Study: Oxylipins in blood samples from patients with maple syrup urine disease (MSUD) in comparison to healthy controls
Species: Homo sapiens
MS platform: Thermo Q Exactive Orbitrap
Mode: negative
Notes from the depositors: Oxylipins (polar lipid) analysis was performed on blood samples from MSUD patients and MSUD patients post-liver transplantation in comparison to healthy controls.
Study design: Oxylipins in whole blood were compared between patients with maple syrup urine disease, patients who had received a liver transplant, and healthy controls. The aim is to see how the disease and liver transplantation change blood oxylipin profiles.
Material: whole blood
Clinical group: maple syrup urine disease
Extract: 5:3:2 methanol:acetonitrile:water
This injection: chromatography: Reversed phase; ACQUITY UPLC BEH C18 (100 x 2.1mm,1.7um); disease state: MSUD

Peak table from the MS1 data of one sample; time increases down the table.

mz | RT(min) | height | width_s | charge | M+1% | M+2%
499.376 | 3.73 | 5.2e4 | 3 | - | - | -
580.326 | 3.73 | 2.5e5 | 3 | 1 | 32 | -
220.146 | 3.73 | 5.0e4 | 2 | - | - | -
295.116 | 3.74 | 3.5e5 | 2 | 1 | 13 | -
183.138 | 3.74 | 2.2e5 | 2 | - | - | -
609.236 | 3.74 | 2.1e5 | 5 | 1 | 38 | -
421.187 | 3.74 | 1.9e5 | 84 | 1 | 26 | -
317.099 | 3.74 | 1.1e5 | 2 | - | - | -
269.131 | 3.74 | 8.0e4 | 5 | - | - | -
411.239 | 3.74 | 5.8e4 | 6 | - | - | -
311.082 | 3.74 | 4.5e4 | 2 | - | - | -
285.088 | 3.74 | 4.1e4 | 2 | - | - | -
315.137 | 3.75 | 1.2e5 | 3 | - | - | -
594.224 | 3.75 | 1.1e5 | 2 | - | - | -
412.967 | 3.75 | 4.5e5 | 3 | 1 | 10 | -
475.198 | 3.75 | 3.1e5 | 5 | 1 | 28 | -
335.223 | 3.75 | 1.5e5 | 3 | 1 | 28 | -
279.158 | 3.75 | 5.4e4 | 3 | - | - | -
287.223 | 3.75 | 3.9e4 | 7 | - | - | -
328.162 | 3.76 | 2.2e5 | 3 | 2 | 39 | -
490.258 | 3.76 | 1.0e5 | 2 | 1 | 32 | -
705.329 | 3.76 | 4.4e4 | 3 | - | - | -
492.274 | 3.77 | 2.8e5 | 3 | 1 | 29 | -
445.296 | 3.77 | 5.0e4 | 2 | - | - | -
394.297 | 3.77 | 4.5e4 | 2 | - | - | -
313.239 | 3.77 | 2.1e5 | 3 | 1 | 21 | -
431.317 | 3.77 | 6.8e4 | 2 | - | - | -
455.248 | 3.78 | 4.4e5 | 3 | 1 | 27 | -
343.213 | 3.79 | 3.6e5 | 2 | 1 | 19 | -
514.258 | 3.79 | 5.6e4 | 3 | - | - | -
365.195 | 3.79 | 3.8e4 | 2 | - | - | -
395.244 | 3.79 | 6.4e4 | 2 | - | - | -
155.107 | 3.79 | 4.8e4 | 6 | - | - | -
476.242 | 3.79 | 4.6e4 | 2 | - | - | -
532.268 | 3.80 | 1.4e5 | 6 | 1 | 31 | -
253.145 | 3.80 | 1.3e5 | 9 | - | - | -
580.326 | 3.80 | 1.2e5 | 2 | 1 | 33 | -
437.291 | 3.80 | 5.5e4 | 3 | - | - | -
655.149 | 3.80 | 5.0e4 | 2 | - | - | -
333.207 | 3.80 | 4.7e4 | 20 | - | - | -
281.176 | 3.80 | 4.7e4 | 10 | - | - | -
391.286 | 3.81 | 2.3e5 | 2 | 1 | 23 | -
516.294 | 3.81 | 1.4e5 | 2 | 1 | 21 | -
323.163 | 3.81 | 1.3e5 | 3 | - | - | -
671.273 | 3.81 | 6.0e4 | 2 | - | - | -
249.113 | 3.81 | 4.2e4 | 13 | - | - | -
516.274 | 3.81 | 2.8e5 | 2 | 1 | 27 | -
578.310 | 3.81 | 7.6e4 | 2 | 1 | 27 | -
357.146 | 3.81 | 4.4e4 | 2 | - | - | -
431.140 | 3.82 | 3.6e5 | 3 | 1 | 22 | -
327.135 | 3.82 | 1.5e5 | 3 | 1 | 20 | -
481.281 | 3.83 | 2.4e5 | 2 | 1 | 29 | -
197.118 | 3.83 | 9.2e4 | 3 | - | - | -
209.118 | 3.83 | 6.1e4 | 4 | - | - | -
237.150 | 3.83 | 3.9e4 | 6 | - | - | -
213.149 | 3.83 | 2.3e5 | 10 | 1 | 13 | -
243.196 | 3.83 | 1.6e5 | 3 | 1 | 15 | -
413.197 | 3.83 | 6.4e4 | 5 | - | - | -
242.070 | 3.83 | 5.8e4 | 14 | - | - | -
181.123 | 3.83 | 4.5e4 | 2 | - | - | -
491.161 | 3.83 | 4.2e4 | 2 | - | - | -
255.197 | 3.84 | 3.3e5 | 3 | 1 | 16 | -
467.280 | 3.84 | 4.7e4 | 2 | - | - | -
490.258 | 3.85 | 9.3e4 | 2 | - | - | -
379.249 | 3.85 | 4.4e4 | 14 | - | - | -
223.134 | 3.85 | 1.6e5 | 2 | - | - | -
289.106 | 3.85 | 1.2e5 | 2 | - | - | -
167.143 | 3.85 | 1.1e5 | 2 | - | - | -
542.290 | 3.85 | 9.7e4 | 5 | 1 | 32 | -
335.112 | 3.85 | 9.6e4 | 2 | - | - | -
357.094 | 3.85 | 4.7e4 | 2 | - | - | -
279.121 | 3.85 | 4.1e4 | 2 | - | - | -
201.149 | 3.86 | 2.5e5 | 4 | 1 | 10 | -
463.166 | 3.86 | 2.1e5 | 4 | 1 | 21 | -
494.290 | 3.86 | 1.6e5 | 3 | 1 | 27 | -
351.218 | 3.86 | 1.3e5 | 4 | 1 | 22 | -
540.274 | 3.86 | 9.4e4 | 5 | 1 | 34 | -
484.268 | 3.86 | 7.2e4 | 2 | - | - | -
327.164 | 3.86 | 5.7e4 | 4 | - | - | -
290.177 | 3.86 | 5.2e4 | 2 | - | - | -
253.181 | 3.86 | 3.8e4 | 5 | - | - | -
466.308 | 3.87 | 9.5e4 | 17 | - | - | -
706.138 | 3.87 | 6.7e4 | 3 | - | - | -
343.130 | 3.87 | 4.9e4 | 2 | - | - | -
556.269 | 3.87 | 4.1e4 | 4 | - | - | -
538.279 | 3.87 | 3.9e4 | 4 | - | - | -
449.174 | 3.87 | 2.8e5 | 8 | 1 | 31 | 33
507.156 | 3.87 | 7.9e4 | 2 | - | - | -
327.266 | 3.87 | 5.8e4 | 2 | - | - | -
604.327 | 3.87 | 4.2e4 | 3 | - | - | -
241.144 | 3.88 | 1.7e5 | 8 | - | - | -
347.163 | 3.88 | 1.2e5 | 3 | 1 | 23 | -
225.149 | 3.88 | 7.6e4 | 8 | - | - | -
309.208 | 3.89 | 2.0e5 | 3 | 1 | 19 | -
476.279 | 3.89 | 1.2e5 | 3 | 1 | 22 | -
483.152 | 3.89 | 7.0e4 | 12 | - | - | -
355.168 | 3.89 | 5.8e4 | 3 | - | - | -
360.193 | 3.89 | 4.7e4 | 2 | - | - | -
465.305 | 3.90 | 2.9e5 | 44 | - | - | -
379.211 | 3.90 | 2.4e5 | 4 | 1 | 19 | -
505.338 | 3.90 | 6.0e4 | 2 | - | - | -
269.176 | 3.90 | 4.8e4 | 16 | - | - | -
560.263 | 3.90 | 4.5e4 | 5 | - | - | -
560.299 | 3.90 | 4.3e4 | 13 | - | - | -
447.199 | 3.90 | 4.0e4 | 3 | - | - | -
516.273 | 3.91 | 2.5e5 | 3 | 1 | 28 | -
249.149 | 3.91 | 1.0e5 | 3 | - | - | -
509.334 | 3.91 | 7.8e4 | 3 | 1 | 30 | -
193.123 | 3.91 | 4.7e4 | 2 | - | - | -
161.021 | 3.92 | 4.4e5 | 3 | 1 | 7 | -
621.329 | 3.92 | 1.4e5 | 2 | 1 | 42 | -
241.181 | 3.92 | 1.3e5 | 10 | 1 | 16 | -
309.075 | 3.92 | 6.0e4 | 2 | - | - | -
371.281 | 3.92 | 5.7e4 | 6 | - | - | -
357.183 | 3.92 | 4.1e4 | 2 | - | - | -
167.107 | 3.92 | 3.3e5 | 2 | 1 | 12 | -
337.133 | 3.92 | 8.1e4 | 2 | - | - | -
474.879 | 3.92 | 5.8e4 | 2 | - | - | -
476.877 | 3.92 | 5.1e4 | 3 | - | - | -
235.095 | 3.92 | 4.7e4 | 2 | - | - | -
428.874 | 3.92 | 4.3e4 | 2 | - | - | -
401.149 | 3.92 | 4.0e4 | 2 | - | - | -
271.192 | 3.94 | 3.2e5 | 2 | 1 | 15 | -
266.104 | 3.94 | 2.0e5 | 2 | - | - | -
283.192 | 3.94 | 9.6e4 | 6 | - | - | -
357.229 | 3.94 | 7.3e4 | 3 | - | - | -
484.268 | 3.95 | 4.0e5 | 2 | 1 | 25 | -
159.975 | 3.95 | 3.1e5 | 217 | - | - | -
507.224 | 3.95 | 1.2e5 | 2 | 1 | 31 | -
247.072 | 3.95 | 9.4e4 | 21 | - | - | -
552.256 | 3.95 | 5.5e4 | 2 | - | - | -
582.342 | 3.95 | 6.2e4 | 3 | - | - | -
473.276 | 3.95 | 5.2e4 | 2 | - | - | -
307.192 | 3.95 | 4.7e4 | 7 | - | - | -
249.186 | 3.96 | 8.2e4 | 2 | - | - | -
293.212 | 3.96 | 6.6e4 | 4 | - | - | -
509.295 | 3.96 | 4.1e4 | 2 | - | - | -
295.192 | 3.97 | 1.1e5 | 3 | - | - | -
277.217 | 3.97 | 1.1e5 | 2 | - | - | -
466.319 | 3.97 | 9.1e4 | 2 | 1 | 43 | -
144.102 | 3.97 | 7.3e4 | 2 | - | - | -
476.279 | 3.97 | 6.6e4 | 2 | - | - | -
464.323 | 3.97 | 5.1e4 | 2 | - | - | -
372.312 | 3.97 | 4.4e4 | 2 | - | - | -
534.305 | 3.97 | 4.4e4 | 2 | - | - | -
227.201 | 3.97 | 3.6e5 | 2 | 1 | 16 | -
416.302 | 3.97 | 3.0e5 | 2 | 1 | 26 | -
285.207 | 3.97 | 2.0e5 | 3 | 1 | 16 | -
484.289 | 3.97 | 1.4e5 | 2 | 1 | 23 | -
263.129 | 3.97 | 6.5e4 | 4 | - | - | -
430.178 | 3.97 | 5.5e4 | 4 | - | - | -
188.092 | 3.97 | 5.2e4 | 2 | - | - | -
611.252 | 3.97 | 5.1e4 | 4 | 1 | 52 | -
273.207 | 3.97 | 4.4e4 | 2 | - | - | -
295.137 | 3.98 | 1.3e5 | 10 | - | - | -
562.277 | 3.98 | 4.7e4 | 3 | - | - | -
494.289 | 3.99 | 3.8e5 | 3 | 1 | 25 | -
478.294 | 3.99 | 2.3e5 | 3 | 1 | 27 | -
462.964 | 3.99 | 7.4e4 | 3 | - | - | -
607.349 | 3.99 | 6.8e4 | 2 | 1 | 44 | -
418.974 | 3.99 | 5.1e4 | 2 | - | - | -
396.216 | 3.99 | 5.6e4 | 2 | - | - | -
389.270 | 3.99 | 5.1e4 | 2 | - | - | -
517.277 | 3.99 | 4.7e4 | 2 | - | - | -
492.274 | 4.00 | 1.5e5 | 3 | 1 | 28 | -
607.221 | 4.00 | 8.2e4 | 7 | 1 | 45 | -
538.279 | 4.00 | 7.2e4 | 3 | - | - | -
225.110 | 4.01 | 2.3e5 | 2 | - | - | -
265.166 | 4.01 | 1.0e5 | 2 | - | - | -
287.082 | 4.01 | 9.5e4 | 2 | - | - | -
411.203 | 4.01 | 8.7e4 | 2 | - | - | -
271.104 | 4.01 | 7.1e4 | 2 | - | - | -
257.212 | 4.01 | 6.7e4 | 6 | - | - | -
325.239 | 4.01 | 5.5e4 | 4 | - | - | -
422.328 | 4.01 | 4.8e4 | 2 | - | - | -
297.047 | 4.01 | 2.1e5 | 3 | - | - | -
169.122 | 4.01 | 9.5e4 | 4 | - | - | -
463.307 | 4.01 | 5.8e4 | 2 | - | - | -
298.046 | 4.01 | 3.8e4 | 2 | - | - | -
314.078 | 4.02 | 2.6e5 | 3 | - | - | -
315.075 | 4.02 | 1.8e5 | 2 | 1 | 12 | -
359.084 | 4.02 | 4.4e4 | 2 | - | - | -
335.223 | 4.03 | 2.6e5 | 7 | 1 | 26 | -
201.149 | 4.03 | 9.3e4 | 3 | - | - | -
544.305 | 4.03 | 8.7e4 | 3 | 1 | 37 | -
279.197 | 4.03 | 8.7e4 | 4 | - | - | -
320.190 | 4.03 | 4.0e4 | 3 | - | - | -
442.318 | 4.04 | 2.1e5 | 3 | 1 | 27 | -
253.217 | 4.04 | 2.1e5 | 2 | 1 | 18 | -
479.320 | 4.04 | 9.8e4 | 17 | 1 | 27 | -
510.305 | 4.04 | 7.9e4 | 2 | 1 | 25 | -
568.363 | 4.04 | 4.0e4 | 2 | - | - | -
405.228 | 4.05 | 5.1e4 | 4 | - | - | -
481.365 | 4.05 | 1.2e5 | 3 | 1 | 32 | -
510.284 | 4.05 | 4.1e4 | 2 | - | - | -
447.276 | 4.07 | 9.7e4 | 3 | 1 | 34 | -
135.049 | 4.07 | 7.5e4 | 73 | - | - | -
255.160 | 4.07 | 6.1e4 | 5 | - | - | -
432.312 | 4.08 | 3.9e4 | 2 | - | - | -
249.078 | 4.08 | 2.9e5 | 21 | 2 | 28 | -
215.165 | 4.08 | 2.8e5 | 4 | 1 | 14 | -
497.168 | 4.08 | 2.6e5 | 19 | 1 | 28 | 8
449.151 | 4.08 | 1.6e5 | 2 | 1 | 20 | 33
418.198 | 4.08 | 1.5e5 | 2 | - | - | -
239.165 | 4.08 | 9.5e4 | 2 | - | - | -
291.197 | 4.08 | 6.5e4 | 3 | - | - | -
480.310 | 4.08 | 5.9e4 | 2 | - | - | -
371.244 | 4.09 | 2.5e5 | 2 | 1 | 19 | -
397.223 | 4.09 | 1.0e5 | 2 | - | - | -
337.239 | 4.09 | 9.4e4 | 8 | 1 | 24 | -
299.223 | 4.09 | 8.7e4 | 3 | - | - | -
277.181 | 4.09 | 5.6e4 | 2 | - | - | -
309.207 | 4.10 | 2.5e5 | 4 | 1 | 20 | -
385.308 | 4.10 | 1.4e5 | 3 | 1 | 27 | -
569.171 | 4.10 | 1.3e5 | 2 | - | - | -
519.150 | 4.10 | 1.1e5 | 19 | - | - | -
341.180 | 4.10 | 5.7e4 | 4 | - | - | -
184.001 | 4.10 | 5.2e4 | 17 | - | - | -
492.334 | 4.11 | 1.6e5 | 2 | 1 | 35 | -
303.233 | 4.11 | 1.6e5 | 3 | 1 | 27 | -
281.140 | 4.11 | 8.8e4 | 2 | - | - | -
205.123 | 4.11 | 8.0e4 | 3 | - | - | -
667.279 | 4.11 | 6.7e4 | 6 | 1 | 44 | -
560.321 | 4.11 | 4.5e4 | 2 | - | - | -
391.286 | 4.12 | 4.0e5 | 2 | 1 | 24 | -
478.294 | 4.12 | 3.9e5 | 2 | 1 | 23 | -
293.213 | 4.12 | 1.5e5 | 5 | - | - | -
437.291 | 4.12 | 1.3e5 | 2 | 1 | 29 | -
459.273 | 4.12 | 6.3e4 | 2 | - | - | -
363.216 | 4.12 | 6.2e4 | 2 | - | - | -
514.259 | 4.12 | 5.4e4 | 3 | - | - | -
269.212 | 4.12 | 4.4e5 | 17 | 1 | 17 | -
144.102 | 4.13 | 2.4e5 | 3 | - | - | -
325.239 | 4.13 | 2.0e5 | 3 | 1 | 22 | -
188.092 | 4.13 | 1.7e5 | 2 | - | - | -
424.344 | 4.13 | 1.7e5 | 3 | 1 | 26 | -
257.176 | 4.13 | 1.6e5 | 4 | 1 | 16 | -
576.376 | 4.13 | 1.4e5 | 3 | 1 | 38 | -
458.305 | 4.13 | 1.4e5 | 2 | 1 | 24 | 22
604.308 | 4.13 | 1.4e5 | 3 | 1 | 34 | -
422.328 | 4.13 | 1.3e5 | 3 | 1 | 30 | -
516.274 | 4.13 | 1.3e5 | 4 | 1 | 35 | -
598.291 | 4.13 | 1.1e5 | 4 | 1 | 32 | -
267.197 | 4.13 | 9.0e4 | 5 | - | - | -
347.221 | 4.13 | 8.7e4 | 3 | - | - | -
526.292 | 4.13 | 7.0e4 | 3 | - | - | -
582.314 | 4.13 | 6.7e4 | 3 | 1 | 44 | -
476.279 | 4.13 | 6.1e4 | 2 | - | - | -
477.323 | 4.13 | 4.5e4 | 4 | - | - | -
672.296 | 4.13 | 3.9e4 | 2 | - | - | -
608.302 | 4.14 | 3.9e4 | 2 | - | - | -
429.301 | 4.15 | 2.3e5 | 3 | 1 | 26 | -
475.307 | 4.15 | 2.0e5 | 3 | 1 | 34 | -
435.312 | 4.15 | 6.8e4 | 3 | - | - | -
374.328 | 4.15 | 5.8e4 | 2 | - | - | -
497.289 | 4.15 | 5.2e4 | 2 | - | - | -
345.132 | 4.15 | 4.7e4 | 3 | - | - | -
375.203 | 4.15 | 4.0e4 | 3 | - | - | -
504.310 | 4.15 | 4.0e4 | 2 | - | - | -
351.218 | 4.15 | 3.9e4 | 2 | - | - | -
506.990 | 4.16 | 2.3e5 | 2 | - | - | -
283.138 | 4.16 | 2.3e5 | 6 | 1 | 16 | -
442.994 | 4.16 | 1.2e5 | 2 | - | - | -
392.977 | 4.16 | 1.1e5 | 2 | - | - | -
487.328 | 4.16 | 8.5e4 | 2 | - | - | -
394.237 | 4.16 | 4.8e4 | 2 | - | - | -
349.148 | 4.16 | 4.8e4 | 3 | - | - | -
297.207 | 4.16 | 4.0e4 | 10 | - | - | -
339.254 | 4.16 | 9.9e4 | 4 | 1 | 24 | -
313.182 | 4.18 | 6.2e4 | 3 | - | - | -
251.165 | 4.18 | 5.0e4 | 3 | - | - | -
183.175 | 4.18 | 4.0e4 | 2 | - | - | -
431.317 | 4.18 | 1.3e5 | 2 | 1 | 29 | -
117.918 | 4.18 | 4.6e4 | 144 | - | - | -
113.925 | 4.18 | 4.1e4 | 131 | - | - | -
512.201 | 4.20 | 1.0e5 | 3 | 1 | 23 | -
434.185 | 4.20 | 4.9e4 | 2 | - | - | -
490.207 | 4.20 | 4.2e4 | 2 | - | - | -
491.284 | 4.20 | 4.2e4 | 4 | - | - | -
506.184 | 4.20 | 5.2e4 | 2 | - | - | -
352.226 | 4.20 | 3.8e4 | 2 | - | - | -
383.242 | 4.22 | 4.5e4 | 3 | - | - | -
315.254 | 4.23 | 4.2e5 | 3 | 1 | 21 | -
317.212 | 4.23 | 7.0e4 | 8 | - | - | -
305.249 | 4.24 | 1.2e5 | 2 | - | - | -
319.228 | 4.24 | 8.7e4 | 3 | - | - | -
183.138 | 4.24 | 5.9e4 | 3 | - | - | -
586.316 | 4.25 | 3.9e5 | 2 | 1 | 32 | -
494.349 | 4.25 | 1.5e5 | 2 | 1 | 38 | -
654.303 | 4.25 | 5.5e4 | 2 | - | - | -
562.337 | 4.25 | 4.3e4 | 2 | - | - | -
362.941 | 4.25 | 4.2e4 | 51 | - | - | -
597.022 | 4.25 | 7.5e4 | 2 | - | - | -
385.260 | 4.25 | 5.5e4 | 2 | - | - | -
309.153 | 4.26 | 2.0e5 | 14 | - | - | -
335.223 | 4.26 | 1.1e5 | 4 | 1 | 20 | -
279.181 | 4.26 | 6.0e4 | 2 | - | - | -
492.355 | 4.27 | 3.0e5 | 2 | 1 | 29 | -
479.284 | 4.27 | 1.5e5 | 3 | 1 | 31 | -
239.126 | 4.27 | 9.8e4 | 2 | - | - | -
215.165 | 4.27 | 8.6e4 | 3 | - | - | -
544.305 | 4.27 | 5.2e4 | 3 | - | - | -
462.344 | 4.27 | 1.6e5 | 2 | 1 | 26 | -
333.206 | 4.27 | 4.2e4 | 4 | - | - | -
580.287 | 4.28 | 7.6e4 | 3 | - | - | -
431.140 | 4.28 | 6.0e4 | 3 | - | - | -
489.344 | 4.28 | 4.6e4 | 3 | - | - | -
307.159 | 4.29 | 3.1e5 | 3 | 1 | 15 | -
299.223 | 4.29 | 1.6e5 | 3 | 1 | 18 | -
195.138 | 4.29 | 1.2e5 | 3 | - | - | -
144.102 | 4.29 | 3.6e5 | 3 | 1 | 8 | -
188.092 | 4.29 | 3.0e5 | 3 | - | - | -
400.344 | 4.29 | 2.7e5 | 3 | 1 | 24 | -
301.239 | 4.29 | 2.5e5 | 3 | 1 | 23 | -
552.376 | 4.29 | 1.8e5 | 3 | 1 | 32 | -
580.309 | 4.29 | 1.6e5 | 3 | 1 | 33 | -
323.221 | 4.29 | 1.4e5 | 3 | 1 | 24 | -
398.328 | 4.29 | 1.3e5 | 3 | 1 | 22 | -
434.304 | 4.29 | 1.2e5 | 3 | 1 | 28 | 32
229.181 | 4.29 | 1.1e5 | 7 | - | - | -
574.292 | 4.29 | 9.7e4 | 3 | 1 | 26 | -
558.314 | 4.29 | 8.0e4 | 3 | 1 | 43 | -
502.292 | 4.29 | 7.3e4 | 3 | - | - | -
648.297 | 4.29 | 4.4e4 | 2 | - | - | -
415.318 | 4.30 | 2.1e5 | 3 | 1 | 30 | -
642.280 | 4.30 | 3.8e4 | 3 | - | - | -
351.164 | 4.31 | 1.5e5 | 3 | 1 | 22 | -
364.227 | 4.32 | 2.9e5 | 3 | - | - | -
526.293 | 4.32 | 5.0e4 | 3 | - | - | -
463.270 | 4.32 | 4.8e4 | 3 | - | - | -
722.290 | 4.32 | 4.1e4 | 2 | - | - | -
432.214 | 4.32 | 3.9e4 | 2 | - | - | -
255.088 | 4.32 | 2.2e5 | 44 | - | - | -
654.303 | 4.32 | 1.9e5 | 3 | 1 | 30 | -
576.286 | 4.32 | 7.5e4 | 3 | - | - | -
176.887 | 4.32 | 4.9e4 | 171 | - | - | -
317.212 | 4.33 | 2.5e5 | 3 | 1 | 18 | -
333.136 | 4.33 | 1.8e5 | 3 | 1 | 16 | -
291.160 | 4.33 | 8.2e4 | 9 | - | - | -
378.242 | 4.33 | 4.4e4 | 2 | - | - | -
319.228 | 4.34 | 3.7e5 | 3 | 1 | 24 | -
363.216 | 4.34 | 1.2e5 | 6 | - | - | -
630.303 | 4.34 | 8.3e4 | 5 | 1 | 34 | -
433.128 | 4.34 | 6.1e4 | 7 | - | - | -
355.112 | 4.34 | 4.1e4 | 6 | - | - | -
296.231 | 4.35 | 3.3e5 | 6 | - | - | -
255.590 | 4.35 | 7.3e4 | 25 | - | - | -
424.247 | 4.35 | 6.7e4 | 3 | - | - | -
365.141 | 4.36 | 3.7e5 | 7 | 1 | 17 | -
144.102 | 4.36 | 3.3e5 | 3 | 1 | 7 | -
578.391 | 4.36 | 2.7e5 | 3 | 1 | 36 | -
426.359 | 4.36 | 2.4e5 | 3 | 1 | 31 | -
188.092 | 4.36 | 2.3e5 | 3 | - | - | -
606.324 | 4.36 | 2.1e5 | 3 | 1 | 36 | -
460.320 | 4.36 | 1.9e5 | 3 | 1 | 27 | 30
424.344 | 4.36 | 1.8e5 | 3 | 1 | 28 | -
349.236 | 4.36 | 1.4e5 | 3 | 1 | 19 | -
183.012 | 4.36 | 1.3e5 | 7 | - | - | -
600.307 | 4.36 | 1.1e5 | 3 | 1 | 31 | -
584.329 | 4.36 | 1.0e5 | 3 | 1 | 43 | -
722.504 | 4.36 | 6.4e4 | 2 | 1 | 42 | -
674.312 | 4.36 | 5.7e4 | 2 | - | - | -
554.310 | 4.36 | 5.1e4 | 2 | - | - | -
668.295 | 4.36 | 4.7e4 | 3 | - | - | -
590.296 | 4.36 | 4.2e4 | 3 | - | - | -
652.317 | 4.36 | 3.9e4 | 2 | - | - | -
327.254 | 4.37 | 3.2e5 | 3 | 1 | 21 | -
221.154 | 4.37 | 1.6e5 | 8 | 1 | 18 | -
528.308 | 4.37 | 8.7e4 | 3 | - | - | -
270.208 | 4.37 | 5.8e4 | 3 | - | - | -
149.008 | 4.37 | 1.8e5 | 3 | - | - | -
285.244 | 4.37 | 5.7e4 | 5 | - | - | -
452.278 | 4.38 | 2.7e5 | 2 | 1 | 20 | -
502.271 | 4.38 | 2.2e5 | 2 | 1 | 25 | 31
566.250 | 4.38 | 1.9e5 | 3 | 1 | 28 | -
166.039 | 4.38 | 9.9e4 | 3 | - | - | -
648.275 | 4.38 | 8.2e4 | 3 | - | - | -
481.354 | 4.38 | 6.7e4 | 5 | - | - | -
495.297 | 4.38 | 5.4e4 | 3 | - | - | -
564.264 | 4.38 | 5.0e4 | 2 | - | - | -
570.258 | 4.38 | 4.1e4 | 3 | - | - | -
642.257 | 4.38 | 4.0e4 | 2 | - | - | -
343.228 | 4.39 | 1.0e5 | 3 | 1 | 23 | -
478.294 | 4.39 | 4.9e4 | 3 | - | - | -
207.139 | 4.40 | 1.7e5 | 2 | - | - | -
378.242 | 4.41 | 7.1e4 | 3 | - | - | -
474.263 | 4.41 | 4.1e5 | 4 | 1 | 26 | -
517.242 | 4.41 | 1.9e5 | 3 | 1 | 32 | -
453.323 | 4.41 | 1.8e5 | 3 | 1 | 25 | -
542.252 | 4.41 | 1.7e5 | 3 | 1 | 25 | -
544.306 | 4.41 | 7.0e4 | 6 | 1 | 32 | -
311.259 | 4.41 | 6.3e4 | 3 | - | - | -
540.295 | 4.41 | 4.1e4 | 3 | - | - | -
250.145 | 4.42 | 2.3e5 | 3 | 1 | 16 | -
373.045 | 4.42 | 1.8e5 | 2 | 1 | 24 | 19
365.231 | 4.42 | 1.4e5 | 4 | 1 | 22 | -
321.174 | 4.42 | 7.1e4 | 3 | - | - | -
399.276 | 4.42 | 8.4e4 | 3 | - | - | -
173.045 | 4.42 | 4.6e4 | 206 | - | - | -
248.960 | 4.43 | 1.5e5 | 108 | - | - | -
